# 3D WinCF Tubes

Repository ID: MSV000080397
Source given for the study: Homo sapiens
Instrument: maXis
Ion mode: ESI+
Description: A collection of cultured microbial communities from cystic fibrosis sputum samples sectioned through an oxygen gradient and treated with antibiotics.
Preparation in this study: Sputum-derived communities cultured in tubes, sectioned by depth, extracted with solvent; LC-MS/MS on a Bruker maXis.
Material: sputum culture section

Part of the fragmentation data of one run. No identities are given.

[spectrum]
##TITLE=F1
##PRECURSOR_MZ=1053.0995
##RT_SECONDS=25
|| m/z || rel. int. [%] ||
|| 86.087 || 7 ||
|| 121.061 || 13 ||
|| 129.052 || 7 ||
|| 130.082 || 7 ||
|| 136.058 || 33 ||
|| 137.070 || 7 ||
|| 190.010 || 7 ||
|| 192.047 || 7 ||
|| 306.056 || 6 ||
|| 609.322 || 7 ||
|| 768.902 || 7 ||
|| 836.262 || 9 ||
|| 922.011 || 100 ||
|| 923.021 || 20 ||

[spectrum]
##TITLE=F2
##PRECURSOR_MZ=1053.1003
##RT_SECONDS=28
|| m/z || rel. int. [%] ||
|| 132.099 || 10 ||
|| 174.998 || 5 ||
|| 922.010 || 100 ||
|| 923.017 || 23 ||
|| 923.995 || 5 ||

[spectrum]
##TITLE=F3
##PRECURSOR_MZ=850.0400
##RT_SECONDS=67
|| m/z || rel. int. [%] ||
|| 114.891 || 11 ||
|| 148.959 || 17 ||
|| 165.983 || 12 ||
|| 238.800 || 10 ||
|| 347.101 || 14 ||
|| 361.823 || 10 ||
|| 543.972 || 11 ||
|| 561.968 || 9 ||
|| 652.607 || 14 ||
|| 807.790 || 11 ||
|| 807.997 || 100 ||
|| 808.990 || 17 ||
|| 809.027 || 47 ||
|| 810.007 || 32 ||

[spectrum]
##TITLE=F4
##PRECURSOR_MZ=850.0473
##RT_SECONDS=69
|| m/z || rel. int. [%] ||
|| 307.067 || 11 ||
|| 450.668 || 10 ||
|| 456.718 || 12 ||
|| 475.987 || 10 ||
|| 483.821 || 14 ||
|| 537.505 || 13 ||
|| 600.045 || 10 ||
|| 610.972 || 10 ||
|| 634.955 || 11 ||
|| 648.131 || 11 ||
|| 808.003 || 100 ||
|| 808.169 || 12 ||
|| 809.009 || 16 ||
|| 812.492 || 10 ||

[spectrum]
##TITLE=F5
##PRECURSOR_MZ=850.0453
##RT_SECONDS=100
|| m/z || rel. int. [%] ||
|| 112.890 || 17 ||
|| 150.967 || 14 ||
|| 440.742 || 20 ||
|| 570.947 || 17 ||
|| 586.763 || 15 ||
|| 659.950 || 13 ||
|| 732.329 || 14 ||
|| 733.277 || 15 ||
|| 737.298 || 17 ||
|| 742.120 || 13 ||
|| 807.282 || 14 ||
|| 808.002 || 100 ||
|| 809.005 || 33 ||
|| 809.226 || 15 ||

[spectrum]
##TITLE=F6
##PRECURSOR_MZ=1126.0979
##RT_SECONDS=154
|| m/z || rel. int. [%] ||
|| 146.057 || 11 ||
|| 188.069 || 72 ||
|| 189.068 || 20 ||
|| 205.094 || 100 ||
|| 205.127 || 14 ||
|| 227.080 || 11 ||
|| 249.064 || 10 ||
|| 265.032 || 13 ||
|| 409.323 || 11 ||
|| 729.910 || 13 ||
|| 860.481 || 10 ||
|| 883.945 || 12 ||
|| 922.017 || 14 ||
|| 922.121 || 14 ||

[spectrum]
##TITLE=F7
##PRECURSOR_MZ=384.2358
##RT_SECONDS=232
|| m/z || rel. int. [%] ||
|| 110.077 || 11 ||
|| 143.069 || 11 ||
|| 154.028 || 11 ||
|| 156.135 || 18 ||
|| 183.146 || 100 ||
|| 200.164 || 11 ||
|| 205.129 || 52 ||
|| 210.039 || 12 ||
|| 219.162 || 11 ||
|| 238.766 || 10 ||
|| 242.179 || 12 ||
|| 305.973 || 12 ||
|| 324.150 || 11 ||
|| 382.198 || 11 ||

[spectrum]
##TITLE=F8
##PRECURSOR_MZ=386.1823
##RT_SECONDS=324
|| m/z || rel. int. [%] ||
|| 93.063 || 12 ||
|| 98.968 || 12 ||
|| 110.071 || 13 ||
|| 128.101 || 13 ||
|| 141.121 || 12 ||
|| 143.098 || 12 ||
|| 154.117 || 17 ||
|| 184.134 || 15 ||
|| 202.099 || 13 ||
|| 203.111 || 13 ||
|| 233.189 || 100 ||
|| 234.053 || 16 ||
|| 234.191 || 18 ||
|| 259.159 || 13 ||

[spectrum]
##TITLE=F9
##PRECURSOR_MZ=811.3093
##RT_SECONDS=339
|| m/z || rel. int. [%] ||
|| 184.074 || 9 ||
|| 184.098 || 4 ||
|| 208.010 || 7 ||
|| 313.738 || 4 ||
|| 325.102 || 5 ||
|| 386.079 || 5 ||
|| 425.135 || 100 ||
|| 425.200 || 7 ||
|| 426.142 || 39 ||
|| 427.131 || 22 ||
|| 428.133 || 7 ||
|| 533.052 || 4 ||
|| 550.877 || 4 ||
|| 559.021 || 5 ||

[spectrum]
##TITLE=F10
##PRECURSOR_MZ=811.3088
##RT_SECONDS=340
|| m/z || rel. int. [%] ||
|| 158.009 || 8 ||
|| 265.009 || 8 ||
|| 275.756 || 9 ||
|| 417.885 || 8 ||
|| 425.134 || 100 ||
|| 425.196 || 12 ||
|| 426.139 || 37 ||
|| 427.134 || 28 ||
|| 428.170 || 9 ||
|| 541.128 || 10 ||
|| 586.035 || 11 ||
|| 600.945 || 11 ||
|| 658.046 || 11 ||
|| 694.172 || 9 ||

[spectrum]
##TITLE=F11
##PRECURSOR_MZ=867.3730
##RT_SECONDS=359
|| m/z || rel. int. [%] ||
|| 275.753 || 5 ||
|| 347.993 || 4 ||
|| 437.199 || 9 ||
|| 438.200 || 6 ||
|| 452.775 || 4 ||
|| 453.168 || 100 ||
|| 454.173 || 27 ||
|| 455.169 || 17 ||
|| 559.007 || 4 ||

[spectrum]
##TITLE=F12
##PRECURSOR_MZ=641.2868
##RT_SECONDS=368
|| m/z || rel. int. [%] ||
|| 119.081 || 14 ||
|| 166.035 || 16 ||
|| 219.059 || 10 ||
|| 221.153 || 10 ||
|| 225.114 || 10 ||
|| 227.176 || 9 ||
|| 233.075 || 47 ||
|| 300.112 || 100 ||
|| 301.116 || 15 ||
|| 367.148 || 80 ||
|| 368.149 || 15 ||
|| 434.189 || 32 ||
|| 434.683 || 34 ||
|| 437.191 || 9 ||

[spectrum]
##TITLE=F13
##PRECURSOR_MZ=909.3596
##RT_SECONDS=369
|| m/z || rel. int. [%] ||
|| 173.033 || 5 ||
|| 291.137 || 5 ||
|| 300.105 || 6 ||
|| 437.191 || 100 ||
|| 438.199 || 20 ||
|| 438.277 || 5 ||
|| 491.127 || 20 ||
|| 492.161 || 5 ||
|| 493.333 || 7 ||
|| 494.345 || 5 ||
|| 495.151 || 8 ||
|| 497.168 || 8 ||
|| 499.168 || 36 ||
|| 500.166 || 14 ||

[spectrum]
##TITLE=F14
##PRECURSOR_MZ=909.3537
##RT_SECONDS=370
|| m/z || rel. int. [%] ||
|| 251.066 || 12 ||
|| 415.220 || 10 ||
|| 436.251 || 13 ||
|| 437.195 || 100 ||
|| 438.189 || 47 ||
|| 453.161 || 14 ||
|| 471.163 || 10 ||
|| 491.123 || 11 ||
|| 495.149 || 16 ||
|| 496.189 || 10 ||
|| 496.242 || 10 ||
|| 497.155 || 17 ||
|| 499.158 || 20 ||
|| 629.037 || 11 ||

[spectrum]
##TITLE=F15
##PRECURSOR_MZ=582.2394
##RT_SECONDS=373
|| m/z || rel. int. [%] ||
|| 119.077 || 10 ||
|| 125.083 || 12 ||
|| 163.810 || 11 ||
|| 168.088 || 11 ||
|| 226.195 || 10 ||
|| 255.196 || 12 ||
|| 293.934 || 10 ||
|| 296.243 || 11 ||
|| 325.228 || 11 ||
|| 403.216 || 11 ||
|| 407.238 || 11 ||
|| 437.194 || 100 ||
|| 438.202 || 54 ||
|| 439.198 || 13 ||

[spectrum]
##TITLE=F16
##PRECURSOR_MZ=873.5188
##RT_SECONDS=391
|| m/z || rel. int. [%] ||
|| 104.102 || 7 ||
|| 139.051 || 7 ||
|| 335.153 || 10 ||
|| 337.155 || 7 ||
|| 353.173 || 11 ||
|| 539.267 || 10 ||
|| 540.275 || 8 ||
|| 566.320 || 9 ||
|| 595.331 || 100 ||
|| 596.329 || 43 ||
|| 597.340 || 13 ||
|| 599.330 || 8 ||
|| 615.061 || 7 ||
|| 688.640 || 7 ||

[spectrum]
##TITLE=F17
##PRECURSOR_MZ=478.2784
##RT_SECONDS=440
|| m/z || rel. int. [%] ||
|| 98.979 || 29 ||
|| 109.099 || 14 ||
|| 140.064 || 52 ||
|| 155.002 || 14 ||
|| 267.267 || 18 ||
|| 308.276 || 15 ||
|| 310.311 || 54 ||
|| 319.197 || 15 ||
|| 328.336 || 17 ||
|| 341.304 || 100 ||
|| 343.219 || 18 ||
|| 365.302 || 16 ||
|| 378.275 || 14 ||
|| 478.274 || 29 ||

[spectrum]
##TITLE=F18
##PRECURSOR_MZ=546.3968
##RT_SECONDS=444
|| m/z || rel. int. [%] ||
|| 93.062 || 13 ||
|| 104.103 || 43 ||
|| 135.073 || 13 ||
|| 146.978 || 34 ||
|| 163.107 || 20 ||
|| 165.085 || 22 ||
|| 177.131 || 14 ||
|| 184.073 || 14 ||
|| 221.146 || 21 ||
|| 247.201 || 13 ||
|| 291.225 || 22 ||
|| 341.303 || 17 ||
|| 487.282 || 100 ||
|| 488.282 || 42 ||

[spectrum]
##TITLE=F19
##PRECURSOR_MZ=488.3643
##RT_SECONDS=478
|| m/z || rel. int. [%] ||
|| 84.072 || 27 ||
|| 147.111 || 22 ||
|| 151.067 || 43 ||
|| 156.088 || 25 ||
|| 184.073 || 23 ||
|| 219.047 || 23 ||
|| 225.076 || 25 ||
|| 226.084 || 23 ||
|| 244.172 || 24 ||
|| 275.212 || 23 ||
|| 293.182 || 25 ||
|| 316.147 || 24 ||
|| 486.288 || 31 ||
|| 488.362 || 100 ||

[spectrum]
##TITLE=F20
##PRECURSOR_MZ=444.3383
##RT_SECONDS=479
|| m/z || rel. int. [%] ||
|| 105.063 || 25 ||
|| 120.077 || 32 ||
|| 133.096 || 24 ||
|| 146.102 || 23 ||
|| 149.112 || 25 ||
|| 184.878 || 24 ||
|| 192.957 || 25 ||
|| 259.056 || 24 ||
|| 280.227 || 23 ||
|| 283.260 || 23 ||
|| 334.939 || 23 ||
|| 359.248 || 23 ||
|| 438.899 || 23 ||
|| 444.338 || 100 ||

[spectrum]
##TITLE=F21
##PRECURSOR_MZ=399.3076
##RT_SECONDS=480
|| m/z || rel. int. [%] ||
|| 81.036 || 8 ||
|| 100.991 || 7 ||
|| 107.076 || 6 ||
|| 131.086 || 7 ||
|| 135.076 || 6 ||
|| 152.139 || 7 ||
|| 154.962 || 8 ||
|| 175.089 || 8 ||
|| 328.156 || 8 ||
|| 331.199 || 7 ||
|| 366.407 || 9 ||
|| 397.232 || 12 ||
|| 397.394 || 7 ||
|| 399.306 || 100 ||

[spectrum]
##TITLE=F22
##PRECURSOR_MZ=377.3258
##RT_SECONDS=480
|| m/z || rel. int. [%] ||
|| 74.897 || 55 ||
|| 89.051 || 62 ||
|| 140.070 || 69 ||
|| 143.083 || 100 ||
|| 149.017 || 61 ||
|| 149.126 || 58 ||
|| 158.113 || 66 ||
|| 171.079 || 69 ||
|| 177.107 || 63 ||
|| 182.085 || 61 ||
|| 197.107 || 64 ||
|| 212.996 || 58 ||
|| 213.089 || 67 ||
|| 360.304 || 61 ||

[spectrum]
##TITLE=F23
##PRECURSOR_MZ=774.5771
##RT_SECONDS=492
|| m/z || rel. int. [%] ||
|| 140.063 || 12 ||
|| 184.070 || 100 ||
|| 184.165 || 13 ||
|| 185.073 || 17 ||
|| 264.267 || 31 ||
|| 313.287 || 12 ||
|| 352.140 || 13 ||
|| 391.146 || 13 ||
|| 562.372 || 11 ||
|| 577.499 || 13 ||
|| 629.538 || 15 ||
|| 633.588 || 18 ||
|| 634.585 || 14 ||
|| 772.536 || 12 ||

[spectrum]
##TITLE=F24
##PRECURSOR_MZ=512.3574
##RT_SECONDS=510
|| m/z || rel. int. [%] ||
|| 127.033 || 30 ||
|| 182.078 || 12 ||
|| 183.091 || 16 ||
|| 200.127 || 61 ||
|| 200.158 || 14 ||
|| 201.128 || 12 ||
|| 238.140 || 100 ||
|| 266.138 || 26 ||
|| 284.149 || 27 ||
|| 295.209 || 16 ||
|| 340.212 || 20 ||
|| 382.237 || 13 ||
|| 396.269 || 12 ||
|| 438.281 || 13 ||

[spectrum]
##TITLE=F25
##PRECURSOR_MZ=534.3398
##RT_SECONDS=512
|| m/z || rel. int. [%] ||
|| 91.050 || 13 ||
|| 110.063 || 10 ||
|| 118.068 || 10 ||
|| 130.077 || 10 ||
|| 213.065 || 15 ||
|| 235.244 || 12 ||
|| 250.116 || 10 ||
|| 282.279 || 12 ||
|| 355.202 || 10 ||
|| 404.199 || 10 ||
|| 422.214 || 21 ||
|| 424.252 || 12 ||
|| 531.371 || 18 ||
|| 534.337 || 100 ||

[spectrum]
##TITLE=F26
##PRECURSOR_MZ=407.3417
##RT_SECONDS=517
|| m/z || rel. int. [%] ||
|| 124.995 || 7 ||
|| 155.081 || 3 ||
|| 181.078 || 3 ||
|| 182.082 || 8 ||
|| 184.072 || 21 ||
|| 195.082 || 5 ||
|| 222.067 || 3 ||
|| 264.267 || 10 ||
|| 265.265 || 3 ||
|| 296.232 || 4 ||
|| 299.285 || 3 ||
|| 321.230 || 3 ||
|| 332.393 || 3 ||
|| 407.341 || 100 ||

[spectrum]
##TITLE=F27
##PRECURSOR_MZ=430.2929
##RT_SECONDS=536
|| m/z || rel. int. [%] ||
|| 107.051 || 12 ||
|| 120.078 || 23 ||
|| 129.068 || 10 ||
|| 139.071 || 23 ||
|| 149.056 || 32 ||
|| 166.083 || 17 ||
|| 167.067 || 17 ||
|| 174.054 || 13 ||
|| 257.089 || 11 ||
|| 270.235 || 11 ||
|| 318.167 || 78 ||
|| 319.166 || 13 ||
|| 427.341 || 12 ||
|| 430.295 || 100 ||

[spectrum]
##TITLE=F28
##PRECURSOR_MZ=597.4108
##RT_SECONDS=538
|| m/z || rel. int. [%] ||
|| 201.128 || 21 ||
|| 228.134 || 19 ||
|| 229.135 || 20 ||
|| 246.146 || 45 ||
|| 256.133 || 42 ||
|| 274.145 || 51 ||
|| 275.148 || 21 ||
|| 292.153 || 100 ||
|| 293.159 || 26 ||
|| 334.162 || 17 ||
|| 335.166 || 19 ||
|| 366.227 || 30 ||
|| 408.245 || 22 ||
|| 539.380 || 18 ||

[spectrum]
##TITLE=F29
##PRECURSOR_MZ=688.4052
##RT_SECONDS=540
|| m/z || rel. int. [%] ||
|| 121.090 || 16 ||
|| 184.072 || 100 ||
|| 272.157 || 20 ||
|| 273.163 || 22 ||
|| 309.348 || 16 ||
|| 337.173 || 17 ||
|| 338.269 || 17 ||
|| 355.165 || 16 ||
|| 436.280 || 20 ||
|| 547.494 || 28 ||
|| 570.410 || 18 ||
|| 685.436 || 46 ||
|| 686.447 || 33 ||
|| 688.405 || 51 ||

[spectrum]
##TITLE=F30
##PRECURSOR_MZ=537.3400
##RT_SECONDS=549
|| m/z || rel. int. [%] ||
|| 96.076 || 16 ||
|| 165.047 || 22 ||
|| 204.134 || 18 ||
|| 213.076 || 38 ||
|| 236.126 || 23 ||
|| 296.136 || 16 ||
|| 375.247 || 17 ||
|| 384.268 || 20 ||
|| 397.366 || 16 ||
|| 425.213 || 20 ||
|| 426.396 || 16 ||
|| 477.329 || 23 ||
|| 535.328 || 100 ||
|| 537.342 || 56 ||

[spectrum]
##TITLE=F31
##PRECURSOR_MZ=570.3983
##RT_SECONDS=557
|| m/z || rel. int. [%] ||
|| 133.095 || 22 ||
|| 177.087 || 14 ||
|| 191.105 || 12 ||
|| 205.085 || 35 ||
|| 206.084 || 15 ||
|| 223.092 || 18 ||
|| 233.077 || 20 ||
|| 251.089 || 100 ||
|| 252.092 || 13 ||
|| 264.159 || 12 ||
|| 269.099 || 19 ||
|| 292.157 || 12 ||
|| 308.138 || 14 ||
|| 381.237 || 11 ||

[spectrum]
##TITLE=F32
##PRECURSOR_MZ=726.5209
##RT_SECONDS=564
|| m/z || rel. int. [%] ||
|| 117.086 || 36 ||
|| 133.064 || 19 ||
|| 175.130 || 81 ||
|| 176.129 || 20 ||
|| 184.068 || 100 ||
|| 184.106 || 30 ||
|| 186.119 || 29 ||
|| 207.105 || 18 ||
|| 273.190 || 17 ||
|| 587.512 || 20 ||
|| 588.467 || 18 ||
|| 596.378 || 19 ||
|| 685.433 || 43 ||
|| 722.597 || 20 ||

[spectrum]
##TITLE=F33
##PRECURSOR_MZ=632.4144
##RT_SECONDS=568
|| m/z || rel. int. [%] ||
|| 211.097 || 26 ||
|| 212.098 || 14 ||
|| 223.092 || 15 ||
|| 233.077 || 25 ||
|| 251.089 || 26 ||
|| 266.133 || 14 ||
|| 269.100 || 19 ||
|| 308.153 || 15 ||
|| 325.166 || 15 ||
|| 570.415 || 14 ||
|| 572.392 || 32 ||
|| 574.394 || 21 ||
|| 630.397 || 14 ||
|| 632.411 || 100 ||

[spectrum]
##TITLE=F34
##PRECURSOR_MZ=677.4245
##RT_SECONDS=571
|| m/z || rel. int. [%] ||
|| 184.071 || 17 ||
|| 247.128 || 16 ||
|| 279.083 || 22 ||
|| 287.097 || 16 ||
|| 314.178 || 16 ||
|| 339.281 || 27 ||
|| 439.207 || 16 ||
|| 495.272 || 18 ||
|| 496.282 || 26 ||
|| 551.331 || 24 ||
|| 617.403 || 21 ||
|| 675.477 || 21 ||
|| 675.642 || 19 ||
|| 677.424 || 100 ||

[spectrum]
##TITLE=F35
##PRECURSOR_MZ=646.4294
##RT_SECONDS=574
|| m/z || rel. int. [%] ||
|| 205.083 || 14 ||
|| 223.094 || 30 ||
|| 234.148 || 23 ||
|| 241.106 || 16 ||
|| 280.155 || 16 ||
|| 283.117 || 25 ||
|| 292.155 || 19 ||
|| 320.148 || 24 ||
|| 534.307 || 16 ||
|| 584.393 || 15 ||
|| 586.405 || 11 ||
|| 589.370 || 11 ||
|| 644.412 || 75 ||
|| 646.428 || 100 ||

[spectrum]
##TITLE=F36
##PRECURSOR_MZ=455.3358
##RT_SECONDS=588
|| m/z || rel. int. [%] ||
|| 91.048 || 16 ||
|| 97.059 || 15 ||
|| 125.058 || 26 ||
|| 136.060 || 16 ||
|| 153.055 || 40 ||
|| 170.999 || 21 ||
|| 171.072 || 15 ||
|| 189.014 || 43 ||
|| 301.140 || 31 ||
|| 302.142 || 28 ||
|| 312.290 || 16 ||
|| 342.166 || 16 ||
|| 413.263 || 100 ||
|| 414.273 || 45 ||

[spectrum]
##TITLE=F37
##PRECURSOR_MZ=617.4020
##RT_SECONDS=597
|| m/z || rel. int. [%] ||
|| 134.091 || 13 ||
|| 178.167 || 11 ||
|| 191.095 || 12 ||
|| 237.096 || 11 ||
|| 285.127 || 11 ||
|| 293.172 || 11 ||
|| 375.134 || 14 ||
|| 393.148 || 17 ||
|| 455.312 || 14 ||
|| 505.196 || 13 ||
|| 505.277 || 48 ||
|| 506.279 || 16 ||
|| 615.585 || 17 ||
|| 617.402 || 100 ||

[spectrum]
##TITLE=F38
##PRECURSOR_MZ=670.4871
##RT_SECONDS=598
|| m/z || rel. int. [%] ||
|| 207.099 || 27 ||
|| 217.080 || 41 ||
|| 228.082 || 31 ||
|| 235.094 || 32 ||
|| 251.091 || 31 ||
|| 279.085 || 100 ||
|| 280.088 || 34 ||
|| 284.150 || 59 ||
|| 297.095 || 78 ||
|| 302.154 || 31 ||
|| 335.219 || 25 ||
|| 340.202 || 43 ||
|| 498.341 || 32 ||
|| 610.465 || 46 ||

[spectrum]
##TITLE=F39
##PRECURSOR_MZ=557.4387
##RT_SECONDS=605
|| m/z || rel. int. [%] ||
|| 87.040 || 11 ||
|| 128.105 || 14 ||
|| 141.067 || 11 ||
|| 143.007 || 14 ||
|| 151.096 || 12 ||
|| 179.067 || 11 ||
|| 197.073 || 12 ||
|| 232.102 || 12 ||
|| 327.214 || 12 ||
|| 342.247 || 12 ||
|| 355.333 || 11 ||
|| 384.229 || 14 ||
|| 448.298 || 12 ||
|| 557.435 || 100 ||

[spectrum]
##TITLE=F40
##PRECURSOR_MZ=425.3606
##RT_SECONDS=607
|| m/z || rel. int. [%] ||
|| 81.070 || 3 ||
|| 122.140 || 3 ||
|| 127.930 || 2 ||
|| 134.082 || 3 ||
|| 150.077 || 3 ||
|| 159.127 || 3 ||
|| 189.127 || 3 ||
|| 250.112 || 2 ||
|| 301.687 || 2 ||
|| 367.318 || 2 ||
|| 368.382 || 3 ||
|| 408.358 || 4 ||
|| 411.388 || 3 ||
|| 425.360 || 100 ||

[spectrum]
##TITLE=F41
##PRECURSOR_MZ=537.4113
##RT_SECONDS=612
|| m/z || rel. int. [%] ||
|| 89.052 || 21 ||
|| 95.081 || 12 ||
|| 101.077 || 14 ||
|| 119.087 || 12 ||
|| 196.153 || 16 ||
|| 255.154 || 21 ||
|| 256.152 || 12 ||
|| 256.267 || 16 ||
|| 264.268 || 15 ||
|| 282.279 || 28 ||
|| 441.233 || 13 ||
|| 492.378 || 13 ||
|| 518.457 || 12 ||
|| 537.414 || 100 ||

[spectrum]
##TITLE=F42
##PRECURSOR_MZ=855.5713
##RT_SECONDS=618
|| m/z || rel. int. [%] ||
|| 101.065 || 35 ||
|| 163.094 || 14 ||
|| 184.068 || 19 ||
|| 194.127 || 15 ||
|| 304.161 || 18 ||
|| 433.235 || 17 ||
|| 531.314 || 18 ||
|| 606.377 || 15 ||
|| 792.629 || 14 ||
|| 793.600 || 15 ||
|| 794.608 || 15 ||
|| 851.621 || 15 ||
|| 852.585 || 15 ||
|| 855.563 || 100 ||

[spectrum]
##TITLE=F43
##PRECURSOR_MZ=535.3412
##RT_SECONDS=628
|| m/z || rel. int. [%] ||
|| 77.085 || 12 ||
|| 79.871 || 12 ||
|| 111.035 || 13 ||
|| 111.110 || 12 ||
|| 205.193 || 14 ||
|| 281.296 || 21 ||
|| 282.278 || 100 ||
|| 282.315 || 15 ||
|| 283.193 || 17 ||
|| 283.347 || 14 ||
|| 299.307 || 38 ||
|| 365.165 || 13 ||
|| 473.392 || 13 ||
|| 533.383 || 17 ||

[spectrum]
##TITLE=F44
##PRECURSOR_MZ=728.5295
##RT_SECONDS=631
|| m/z || rel. int. [%] ||
|| 184.073 || 44 ||
|| 207.096 || 17 ||
|| 233.079 || 16 ||
|| 235.089 || 30 ||
|| 261.080 || 25 ||
|| 279.086 || 100 ||
|| 280.088 || 18 ||
|| 297.099 || 71 ||
|| 336.144 || 19 ||
|| 519.368 || 21 ||
|| 542.493 || 19 ||
|| 666.473 || 33 ||
|| 667.491 || 22 ||
|| 725.554 || 27 ||

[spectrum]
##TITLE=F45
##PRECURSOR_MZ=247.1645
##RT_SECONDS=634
|| m/z || rel. int. [%] ||
|| 93.043 || 17 ||
|| 107.051 || 28 ||
|| 108.080 || 13 ||
|| 122.069 || 16 ||
|| 124.082 || 100 ||
|| 134.091 || 14 ||
|| 161.135 || 17 ||
|| 172.072 || 11 ||
|| 174.035 || 17 ||
|| 174.114 || 12 ||
|| 175.131 || 15 ||
|| 180.979 || 11 ||
|| 206.130 || 13 ||
|| 215.117 || 11 ||

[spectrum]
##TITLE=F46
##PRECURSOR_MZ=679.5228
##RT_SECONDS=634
|| m/z || rel. int. [%] ||
|| 279.135 || 29 ||
|| 297.140 || 22 ||
|| 306.133 || 20 ||
|| 335.198 || 24 ||
|| 391.255 || 100 ||
|| 392.265 || 36 ||
|| 409.266 || 24 ||
|| 465.331 || 24 ||
|| 483.342 || 21 ||
|| 521.386 || 35 ||
|| 595.457 || 18 ||
|| 596.462 || 18 ||
|| 676.424 || 27 ||
|| 676.474 || 19 ||

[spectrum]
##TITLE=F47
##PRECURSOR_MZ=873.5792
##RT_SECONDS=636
|| m/z || rel. int. [%] ||
|| 155.101 || 15 ||
|| 219.127 || 17 ||
|| 225.213 || 14 ||
|| 253.077 || 14 ||
|| 279.971 || 14 ||
|| 281.981 || 14 ||
|| 288.186 || 14 ||
|| 362.386 || 14 ||
|| 806.547 || 15 ||
|| 808.589 || 15 ||
|| 810.595 || 15 ||
|| 813.558 || 34 ||
|| 870.557 || 14 ||
|| 873.582 || 100 ||

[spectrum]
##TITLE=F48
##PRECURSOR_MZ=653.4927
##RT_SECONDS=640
|| m/z || rel. int. [%] ||
|| 118.072 || 18 ||
|| 203.190 || 17 ||
|| 221.079 || 19 ||
|| 247.247 || 16 ||
|| 264.264 || 18 ||
|| 267.083 || 22 ||
|| 279.084 || 22 ||
|| 282.282 || 17 ||
|| 285.095 || 20 ||
|| 297.101 || 16 ||
|| 309.180 || 17 ||
|| 367.238 || 16 ||
|| 651.505 || 29 ||
|| 653.497 || 100 ||

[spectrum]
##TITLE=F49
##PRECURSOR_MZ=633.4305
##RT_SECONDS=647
|| m/z || rel. int. [%] ||
|| 87.038 || 7 ||
|| 149.055 || 7 ||
|| 226.251 || 8 ||
|| 239.043 || 10 ||
|| 241.066 || 8 ||
|| 253.103 || 13 ||
|| 262.265 || 7 ||
|| 325.202 || 7 ||
|| 409.183 || 9 ||
|| 521.299 || 20 ||
|| 522.308 || 7 ||
|| 523.311 || 10 ||
|| 577.365 || 7 ||
|| 633.432 || 100 ||

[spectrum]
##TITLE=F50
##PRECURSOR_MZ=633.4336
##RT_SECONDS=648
|| m/z || rel. int. [%] ||
|| 88.046 || 8 ||
|| 207.993 || 6 ||
|| 223.057 || 7 ||
|| 241.064 || 12 ||
|| 347.185 || 6 ||
|| 394.313 || 6 ||
|| 409.173 || 7 ||
|| 409.246 || 6 ||
|| 468.233 || 6 ||
|| 521.309 || 30 ||
|| 522.311 || 8 ||
|| 523.334 || 11 ||
|| 573.412 || 8 ||
|| 633.431 || 100 ||

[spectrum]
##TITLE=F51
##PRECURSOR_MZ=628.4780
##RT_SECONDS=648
|| m/z || rel. int. [%] ||
|| 115.038 || 24 ||
|| 125.018 || 18 ||
|| 149.057 || 39 ||
|| 177.053 || 23 ||
|| 193.051 || 24 ||
|| 195.065 || 19 ||
|| 213.075 || 18 ||
|| 221.043 || 18 ||
|| 239.052 || 100 ||
|| 241.065 || 43 ||
|| 295.114 || 55 ||
|| 313.270 || 20 ||
|| 351.171 || 22 ||
|| 425.244 || 19 ||

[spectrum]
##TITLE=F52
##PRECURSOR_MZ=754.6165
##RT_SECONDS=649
|| m/z || rel. int. [%] ||
|| 163.072 || 6 ||
|| 181.048 || 16 ||
|| 184.071 || 100 ||
|| 207.061 || 7 ||
|| 209.082 || 10 ||
|| 235.056 || 9 ||
|| 253.068 || 45 ||
|| 254.077 || 10 ||
|| 271.083 || 8 ||
|| 323.109 || 27 ||
|| 324.123 || 7 ||
|| 383.208 || 8 ||
|| 647.459 || 6 ||
|| 699.472 || 6 ||

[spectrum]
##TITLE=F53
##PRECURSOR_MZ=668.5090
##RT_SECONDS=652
|| m/z || rel. int. [%] ||
|| 101.075 || 13 ||
|| 185.907 || 12 ||
|| 205.074 || 15 ||
|| 206.970 || 14 ||
|| 235.094 || 29 ||
|| 237.109 || 24 ||
|| 261.076 || 15 ||
|| 269.925 || 13 ||
|| 279.086 || 100 ||
|| 281.107 || 13 ||
|| 297.094 || 33 ||
|| 665.503 || 16 ||
|| 666.626 || 15 ||
|| 666.681 || 13 ||

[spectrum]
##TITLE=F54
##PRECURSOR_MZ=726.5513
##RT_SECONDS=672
|| m/z || rel. int. [%] ||
|| 101.065 || 48 ||
|| 119.080 || 29 ||
|| 208.129 || 41 ||
|| 210.076 || 33 ||
|| 248.145 || 31 ||
|| 250.144 || 100 ||
|| 251.140 || 33 ||
|| 269.100 || 67 ||
|| 270.104 || 43 ||
|| 294.135 || 67 ||
|| 382.221 || 37 ||
|| 627.528 || 50 ||
|| 666.487 || 40 ||
|| 666.519 || 58 ||

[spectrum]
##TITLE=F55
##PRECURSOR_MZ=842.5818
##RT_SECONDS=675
|| m/z || rel. int. [%] ||
|| 115.085 || 8 ||
|| 118.082 || 10 ||
|| 124.081 || 16 ||
|| 184.064 || 13 ||
|| 251.089 || 13 ||
|| 336.232 || 9 ||
|| 346.164 || 12 ||
|| 347.168 || 10 ||
|| 364.175 || 16 ||
|| 780.584 || 11 ||
|| 782.568 || 24 ||
|| 839.659 || 9 ||
|| 840.547 || 10 ||
|| 842.581 || 100 ||

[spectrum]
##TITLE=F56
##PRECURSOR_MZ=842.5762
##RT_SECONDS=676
|| m/z || rel. int. [%] ||
|| 118.082 || 11 ||
|| 124.085 || 10 ||
|| 218.116 || 7 ||
|| 283.150 || 8 ||
|| 308.145 || 10 ||
|| 309.126 || 9 ||
|| 318.168 || 10 ||
|| 328.142 || 9 ||
|| 346.166 || 14 ||
|| 364.176 || 8 ||
|| 365.185 || 12 ||
|| 782.543 || 11 ||
|| 840.625 || 15 ||
|| 842.578 || 100 ||

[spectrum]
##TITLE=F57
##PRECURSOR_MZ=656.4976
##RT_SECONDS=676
|| m/z || rel. int. [%] ||
|| 133.062 || 8 ||
|| 179.069 || 13 ||
|| 195.106 || 8 ||
|| 197.079 || 14 ||
|| 207.064 || 10 ||
|| 223.055 || 9 ||
|| 225.073 || 100 ||
|| 226.078 || 16 ||
|| 282.131 || 10 ||
|| 320.228 || 8 ||
|| 327.292 || 8 ||
|| 337.196 || 9 ||
|| 544.359 || 13 ||
|| 656.489 || 46 ||

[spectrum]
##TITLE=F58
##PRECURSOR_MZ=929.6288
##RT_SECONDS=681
|| m/z || rel. int. [%] ||
|| 208.072 || 22 ||
|| 210.122 || 25 ||
|| 216.930 || 29 ||
|| 290.180 || 27 ||
|| 292.194 || 23 ||
|| 330.023 || 22 ||
|| 646.813 || 25 ||
|| 661.457 || 25 ||
|| 762.507 || 24 ||
|| 810.336 || 24 ||
|| 848.646 || 23 ||
|| 870.630 || 34 ||
|| 926.668 || 22 ||
|| 929.626 || 100 ||

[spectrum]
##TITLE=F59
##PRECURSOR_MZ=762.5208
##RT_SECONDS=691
|| m/z || rel. int. [%] ||
|| 124.078 || 10 ||
|| 126.077 || 7 ||
|| 164.007 || 8 ||
|| 184.070 || 100 ||
|| 185.075 || 9 ||
|| 247.097 || 8 ||
|| 320.137 || 7 ||
|| 625.514 || 10 ||
|| 701.494 || 7 ||
|| 758.539 || 14 ||
|| 759.569 || 27 ||
|| 760.475 || 7 ||
|| 760.582 || 28 ||
|| 762.517 || 21 ||

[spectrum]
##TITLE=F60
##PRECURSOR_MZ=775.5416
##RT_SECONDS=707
|| m/z || rel. int. [%] ||
|| 120.956 || 17 ||
|| 125.079 || 18 ||
|| 154.132 || 17 ||
|| 158.126 || 17 ||
|| 167.979 || 17 ||
|| 184.073 || 27 ||
|| 186.127 || 17 ||
|| 204.140 || 18 ||
|| 248.055 || 17 ||
|| 265.072 || 31 ||
|| 451.275 || 17 ||
|| 603.375 || 17 ||
|| 773.586 || 20 ||
|| 775.531 || 100 ||

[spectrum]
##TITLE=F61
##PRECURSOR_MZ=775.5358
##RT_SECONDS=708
|| m/z || rel. int. [%] ||
|| 86.095 || 10 ||
|| 146.978 || 9 ||
|| 184.067 || 22 ||
|| 227.174 || 9 ||
|| 239.277 || 10 ||
|| 267.081 || 12 ||
|| 383.159 || 16 ||
|| 629.561 || 9 ||
|| 719.497 || 11 ||
|| 772.603 || 20 ||
|| 773.558 || 10 ||
|| 773.582 || 9 ||
|| 773.616 || 9 ||
|| 775.530 || 100 ||

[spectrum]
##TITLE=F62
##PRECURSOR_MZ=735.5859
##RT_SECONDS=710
|| m/z || rel. int. [%] ||
|| 164.004 || 13 ||
|| 184.072 || 18 ||
|| 279.133 || 20 ||
|| 391.258 || 100 ||
|| 392.257 || 36 ||
|| 394.250 || 11 ||
|| 409.264 || 15 ||
|| 521.402 || 35 ||
|| 522.395 || 13 ||
|| 539.404 || 10 ||
|| 597.481 || 9 ||
|| 651.542 || 13 ||
|| 695.455 || 9 ||
|| 735.583 || 15 ||

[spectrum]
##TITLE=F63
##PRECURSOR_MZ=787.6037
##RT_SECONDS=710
|| m/z || rel. int. [%] ||
|| 100.079 || 7 ||
|| 151.109 || 6 ||
|| 184.072 || 100 ||
|| 251.104 || 7 ||
|| 494.388 || 7 ||
|| 531.357 || 8 ||
|| 563.211 || 7 ||
|| 577.529 || 7 ||
|| 600.503 || 7 ||
|| 725.502 || 7 ||
|| 784.576 || 14 ||
|| 785.581 || 11 ||
|| 785.647 || 8 ||
|| 787.603 || 40 ||

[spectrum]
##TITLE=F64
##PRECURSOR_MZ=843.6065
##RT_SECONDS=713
|| m/z || rel. int. [%] ||
|| 101.066 || 15 ||
|| 149.126 || 13 ||
|| 184.067 || 18 ||
|| 265.061 || 12 ||
|| 279.270 || 12 ||
|| 305.146 || 11 ||
|| 312.131 || 11 ||
|| 346.175 || 11 ||
|| 447.260 || 11 ||
|| 585.487 || 11 ||
|| 607.433 || 12 ||
|| 732.544 || 13 ||
|| 784.597 || 17 ||
|| 843.612 || 100 ||

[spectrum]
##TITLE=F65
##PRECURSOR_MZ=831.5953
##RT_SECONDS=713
|| m/z || rel. int. [%] ||
|| 86.087 || 19 ||
|| 184.068 || 33 ||
|| 264.282 || 20 ||
|| 267.088 || 22 ||
|| 279.237 || 15 ||
|| 355.067 || 17 ||
|| 361.982 || 18 ||
|| 394.388 || 16 ||
|| 395.218 || 21 ||
|| 576.498 || 16 ||
|| 645.491 || 19 ||
|| 769.487 || 23 ||
|| 829.588 || 23 ||
|| 831.593 || 100 ||

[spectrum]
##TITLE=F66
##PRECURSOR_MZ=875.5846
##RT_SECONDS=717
|| m/z || rel. int. [%] ||
|| 263.129 || 15 ||
|| 323.108 || 19 ||
|| 379.177 || 25 ||
|| 380.176 || 18 ||
|| 420.194 || 32 ||
|| 421.211 || 17 ||
|| 808.570 || 17 ||
|| 809.583 || 29 ||
|| 815.532 || 16 ||
|| 858.672 || 15 ||
|| 872.613 || 100 ||
|| 873.613 || 55 ||
|| 873.782 || 15 ||
|| 875.582 || 83 ||

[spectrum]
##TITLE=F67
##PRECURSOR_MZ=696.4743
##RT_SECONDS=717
|| m/z || rel. int. [%] ||
|| 135.085 || 26 ||
|| 149.096 || 37 ||
|| 239.085 || 22 ||
|| 332.172 || 21 ||
|| 455.194 || 28 ||
|| 511.260 || 34 ||
|| 567.316 || 64 ||
|| 568.324 || 39 ||
|| 569.328 || 22 ||
|| 623.388 || 100 ||
|| 624.389 || 37 ||
|| 645.371 || 46 ||
|| 693.532 || 55 ||
|| 694.525 || 66 ||

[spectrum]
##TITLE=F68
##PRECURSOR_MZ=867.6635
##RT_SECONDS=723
|| m/z || rel. int. [%] ||
|| 182.991 || 12 ||
|| 290.177 || 16 ||
|| 305.106 || 13 ||
|| 323.113 || 100 ||
|| 362.159 || 50 ||
|| 379.171 || 16 ||
|| 380.168 || 32 ||
|| 381.173 || 19 ||
|| 397.178 || 16 ||
|| 436.238 || 19 ||
|| 437.241 || 21 ||
|| 509.304 || 16 ||
|| 863.596 || 20 ||
|| 864.585 || 15 ||

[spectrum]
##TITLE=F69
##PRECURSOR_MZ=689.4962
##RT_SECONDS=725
|| m/z || rel. int. [%] ||
|| 175.131 || 17 ||
|| 240.058 || 15 ||
|| 247.238 || 15 ||
|| 250.257 || 14 ||
|| 261.250 || 17 ||
|| 311.292 || 14 ||
|| 335.205 || 15 ||
|| 456.305 || 16 ||
|| 460.105 || 16 ||
|| 577.363 || 28 ||
|| 578.374 || 17 ||
|| 620.518 || 16 ||
|| 687.594 || 15 ||
|| 689.494 || 100 ||

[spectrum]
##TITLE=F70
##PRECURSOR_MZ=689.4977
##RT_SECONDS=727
|| m/z || rel. int. [%] ||
|| 149.043 || 6 ||
|| 151.143 || 6 ||
|| 195.998 || 7 ||
|| 240.054 || 9 ||
|| 257.064 || 7 ||
|| 354.116 || 6 ||
|| 431.328 || 7 ||
|| 466.248 || 6 ||
|| 549.491 || 11 ||
|| 577.381 || 20 ||
|| 578.365 || 22 ||
|| 619.536 || 6 ||
|| 686.562 || 9 ||
|| 689.499 || 100 ||

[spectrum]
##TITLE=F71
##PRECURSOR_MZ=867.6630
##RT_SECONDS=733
|| m/z || rel. int. [%] ||
|| 226.953 || 15 ||
|| 305.104 || 17 ||
|| 323.114 || 100 ||
|| 362.159 || 46 ||
|| 363.156 || 20 ||
|| 379.175 || 32 ||
|| 380.172 || 47 ||
|| 381.182 || 21 ||
|| 397.191 || 26 ||
|| 435.239 || 20 ||
|| 436.239 || 40 ||
|| 509.314 || 28 ||
|| 806.582 || 15 ||
|| 809.597 || 16 ||

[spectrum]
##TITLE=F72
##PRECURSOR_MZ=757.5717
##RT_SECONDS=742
|| m/z || rel. int. [%] ||
|| 124.997 || 9 ||
|| 149.042 || 7 ||
|| 149.131 || 7 ||
|| 184.072 || 83 ||
|| 185.073 || 6 ||
|| 239.097 || 9 ||
|| 293.158 || 6 ||
|| 646.435 || 7 ||
|| 646.454 || 6 ||
|| 691.526 || 8 ||
|| 697.490 || 6 ||
|| 698.531 || 7 ||
|| 755.540 || 7 ||
|| 757.568 || 100 ||

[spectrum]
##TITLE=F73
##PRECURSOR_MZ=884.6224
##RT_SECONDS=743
|| m/z || rel. int. [%] ||
|| 173.093 || 12 ||
|| 297.098 || 16 ||
|| 364.174 || 12 ||
|| 374.165 || 14 ||
|| 375.158 || 19 ||
|| 379.123 || 12 ||
|| 439.270 || 11 ||
|| 449.251 || 15 ||
|| 450.235 || 17 ||
|| 451.249 || 10 ||
|| 824.596 || 15 ||
|| 825.586 || 25 ||
|| 826.592 || 10 ||
|| 884.620 || 100 ||

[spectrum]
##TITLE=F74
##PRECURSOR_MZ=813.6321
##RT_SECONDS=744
|| m/z || rel. int. [%] ||
|| 162.987 || 16 ||
|| 166.057 || 18 ||
|| 184.071 || 100 ||
|| 185.073 || 23 ||
|| 207.992 || 17 ||
|| 257.067 || 13 ||
|| 261.070 || 15 ||
|| 295.074 || 21 ||
|| 297.098 || 16 ||
|| 353.156 || 35 ||
|| 587.075 || 14 ||
|| 627.533 || 15 ||
|| 628.592 || 14 ||
|| 811.607 || 17 ||

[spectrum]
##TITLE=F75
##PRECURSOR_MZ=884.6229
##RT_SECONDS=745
|| m/z || rel. int. [%] ||
|| 123.090 || 7 ||
|| 243.157 || 8 ||
|| 279.083 || 7 ||
|| 319.126 || 7 ||
|| 341.119 || 7 ||
|| 365.081 || 7 ||
|| 374.163 || 20 ||
|| 376.173 || 14 ||
|| 448.306 || 9 ||
|| 449.239 || 10 ||
|| 505.307 || 7 ||
|| 712.490 || 7 ||
|| 822.648 || 12 ||
|| 884.616 || 100 ||

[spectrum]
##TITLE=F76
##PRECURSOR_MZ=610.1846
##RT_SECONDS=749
|| m/z || rel. int. [%] ||
|| 149.042 || 39 ||
|| 167.052 || 22 ||
|| 221.084 || 38 ||
|| 239.093 || 35 ||
|| 241.095 || 26 ||
|| 264.268 || 21 ||
|| 281.049 || 18 ||
|| 285.013 || 23 ||
|| 286.013 || 31 ||
|| 287.010 || 22 ||
|| 299.061 || 24 ||
|| 355.074 || 100 ||
|| 356.073 || 43 ||
|| 357.067 || 29 ||

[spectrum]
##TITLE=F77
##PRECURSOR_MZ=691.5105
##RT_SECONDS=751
|| m/z || rel. int. [%] ||
|| 162.044 || 17 ||
|| 252.280 || 14 ||
|| 320.036 || 13 ||
|| 465.268 || 16 ||
|| 467.248 || 14 ||
|| 560.508 || 22 ||
|| 562.524 || 13 ||
|| 577.371 || 22 ||
|| 580.391 || 16 ||
|| 634.301 || 13 ||
|| 688.667 || 28 ||
|| 689.496 || 100 ||
|| 689.569 || 14 ||
|| 691.512 || 77 ||

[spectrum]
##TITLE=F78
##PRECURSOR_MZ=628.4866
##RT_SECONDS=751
|| m/z || rel. int. [%] ||
|| 101.065 || 12 ||
|| 150.125 || 12 ||
|| 216.925 || 9 ||
|| 313.290 || 9 ||
|| 318.097 || 8 ||
|| 411.383 || 9 ||
|| 487.999 || 9 ||
|| 543.705 || 9 ||
|| 560.289 || 11 ||
|| 560.498 || 100 ||
|| 561.504 || 32 ||
|| 562.510 || 11 ||
|| 570.549 || 8 ||
|| 575.498 || 9 ||

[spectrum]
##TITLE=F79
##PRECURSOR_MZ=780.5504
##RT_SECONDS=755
|| m/z || rel. int. [%] ||
|| 101.066 || 25 ||
|| 146.979 || 54 ||
|| 184.068 || 27 ||
|| 279.085 || 100 ||
|| 290.129 || 22 ||
|| 297.096 || 93 ||
|| 353.158 || 80 ||
|| 371.163 || 28 ||
|| 409.219 || 92 ||
|| 465.285 || 44 ||
|| 597.488 || 45 ||
|| 721.464 || 31 ||
|| 723.498 || 24 ||
|| 780.543 || 56 ||

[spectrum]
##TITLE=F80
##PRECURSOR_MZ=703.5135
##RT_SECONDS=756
|| m/z || rel. int. [%] ||
|| 155.966 || 6 ||
|| 182.056 || 6 ||
|| 184.072 || 38 ||
|| 287.147 || 6 ||
|| 292.304 || 7 ||
|| 310.135 || 6 ||
|| 325.189 || 10 ||
|| 391.279 || 6 ||
|| 411.335 || 6 ||
|| 461.299 || 6 ||
|| 591.390 || 27 ||
|| 592.392 || 8 ||
|| 639.499 || 7 ||
|| 703.509 || 100 ||

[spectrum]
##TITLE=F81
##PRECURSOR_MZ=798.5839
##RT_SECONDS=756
|| m/z || rel. int. [%] ||
|| 181.046 || 12 ||
|| 184.062 || 21 ||
|| 250.118 || 12 ||
|| 264.276 || 15 ||
|| 268.235 || 11 ||
|| 363.215 || 15 ||
|| 489.358 || 12 ||
|| 512.306 || 14 ||
|| 527.303 || 13 ||
|| 560.498 || 15 ||
|| 561.508 || 16 ||
|| 718.738 || 13 ||
|| 795.553 || 14 ||
|| 798.583 || 100 ||

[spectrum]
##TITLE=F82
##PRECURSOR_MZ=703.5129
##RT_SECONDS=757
|| m/z || rel. int. [%] ||
|| 184.071 || 16 ||
|| 185.078 || 2 ||
|| 207.068 || 2 ||
|| 253.071 || 4 ||
|| 254.073 || 2 ||
|| 286.146 || 3 ||
|| 294.941 || 3 ||
|| 327.149 || 4 ||
|| 419.320 || 3 ||
|| 479.262 || 3 ||
|| 480.305 || 3 ||
|| 591.392 || 17 ||
|| 592.385 || 4 ||
|| 703.512 || 100 ||

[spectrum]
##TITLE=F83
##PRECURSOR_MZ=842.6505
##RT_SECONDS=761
|| m/z || rel. int. [%] ||
|| 184.068 || 13 ||
|| 189.090 || 17 ||
|| 205.084 || 15 ||
|| 235.097 || 15 ||
|| 261.076 || 22 ||
|| 279.084 || 86 ||
|| 280.090 || 15 ||
|| 281.098 || 15 ||
|| 297.098 || 100 ||
|| 298.100 || 16 ||
|| 409.224 || 16 ||
|| 782.553 || 13 ||
|| 840.630 || 15 ||
|| 842.643 || 59 ||

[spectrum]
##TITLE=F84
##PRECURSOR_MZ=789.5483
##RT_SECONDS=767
|| m/z || rel. int. [%] ||
|| 124.083 || 17 ||
|| 184.071 || 100 ||
|| 185.074 || 20 ||
|| 297.100 || 16 ||
|| 302.137 || 15 ||
|| 330.140 || 14 ||
|| 348.140 || 34 ||
|| 404.202 || 18 ||
|| 409.216 || 14 ||
|| 649.506 || 12 ||
|| 651.521 || 11 ||
|| 729.506 || 12 ||
|| 787.596 || 13 ||
|| 789.544 || 84 ||

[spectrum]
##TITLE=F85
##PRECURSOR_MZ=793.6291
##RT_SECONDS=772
|| m/z || rel. int. [%] ||
|| 130.158 || 21 ||
|| 132.101 || 35 ||
|| 164.009 || 23 ||
|| 181.045 || 39 ||
|| 184.068 || 21 ||
|| 330.129 || 21 ||
|| 348.146 || 100 ||
|| 551.325 || 19 ||
|| 607.393 || 25 ||
|| 608.391 || 32 ||
|| 663.458 || 37 ||
|| 664.460 || 43 ||
|| 665.463 || 25 ||
|| 791.555 || 27 ||

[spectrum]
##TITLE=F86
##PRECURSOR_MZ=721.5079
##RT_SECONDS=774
|| m/z || rel. int. [%] ||
|| 137.126 || 6 ||
|| 153.126 || 6 ||
|| 548.486 || 6 ||
|| 551.328 || 9 ||
|| 578.512 || 9 ||
|| 607.392 || 10 ||
|| 660.539 || 8 ||
|| 663.457 || 13 ||
|| 685.436 || 100 ||
|| 685.516 || 10 ||
|| 686.439 || 7 ||
|| 718.527 || 7 ||
|| 719.465 || 9 ||
|| 719.564 || 6 ||

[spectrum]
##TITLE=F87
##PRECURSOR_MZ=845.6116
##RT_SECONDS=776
|| m/z || rel. int. [%] ||
|| 142.096 || 17 ||
|| 178.119 || 17 ||
|| 180.111 || 26 ||
|| 181.117 || 25 ||
|| 181.149 || 15 ||
|| 184.074 || 14 ||
|| 184.168 || 14 ||
|| 185.080 || 14 ||
|| 185.119 || 15 ||
|| 187.085 || 15 ||
|| 279.080 || 23 ||
|| 487.140 || 15 ||
|| 617.489 || 18 ||
|| 845.604 || 100 ||

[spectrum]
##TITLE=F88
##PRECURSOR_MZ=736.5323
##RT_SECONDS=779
|| m/z || rel. int. [%] ||
|| 87.040 || 18 ||
|| 120.962 || 27 ||
|| 164.006 || 16 ||
|| 167.063 || 15 ||
|| 174.142 || 18 ||
|| 184.069 || 100 ||
|| 193.089 || 19 ||
|| 239.046 || 16 ||
|| 323.341 || 16 ||
|| 551.323 || 29 ||
|| 576.499 || 16 ||
|| 607.401 || 20 ||
|| 608.390 || 17 ||
|| 664.459 || 17 ||

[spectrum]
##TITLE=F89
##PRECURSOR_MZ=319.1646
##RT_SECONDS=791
|| m/z || rel. int. [%] ||
|| 124.085 || 9 ||
|| 155.079 || 10 ||
|| 160.059 || 9 ||
|| 184.894 || 10 ||
|| 190.110 || 9 ||
|| 213.111 || 35 ||
|| 214.114 || 17 ||
|| 223.090 || 9 ||
|| 236.097 || 10 ||
|| 237.115 || 25 ||
|| 277.127 || 10 ||
|| 278.134 || 13 ||
|| 304.133 || 9 ||
|| 319.166 || 100 ||

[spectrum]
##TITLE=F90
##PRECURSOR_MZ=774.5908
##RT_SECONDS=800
|| m/z || rel. int. [%] ||
|| 168.064 || 9 ||
|| 183.852 || 8 ||
|| 184.070 || 100 ||
|| 185.078 || 12 ||
|| 218.932 || 9 ||
|| 264.276 || 13 ||
|| 339.287 || 16 ||
|| 465.269 || 9 ||
|| 605.563 || 11 ||
|| 630.547 || 10 ||
|| 631.574 || 11 ||
|| 633.579 || 21 ||
|| 634.589 || 13 ||
|| 693.988 || 9 ||
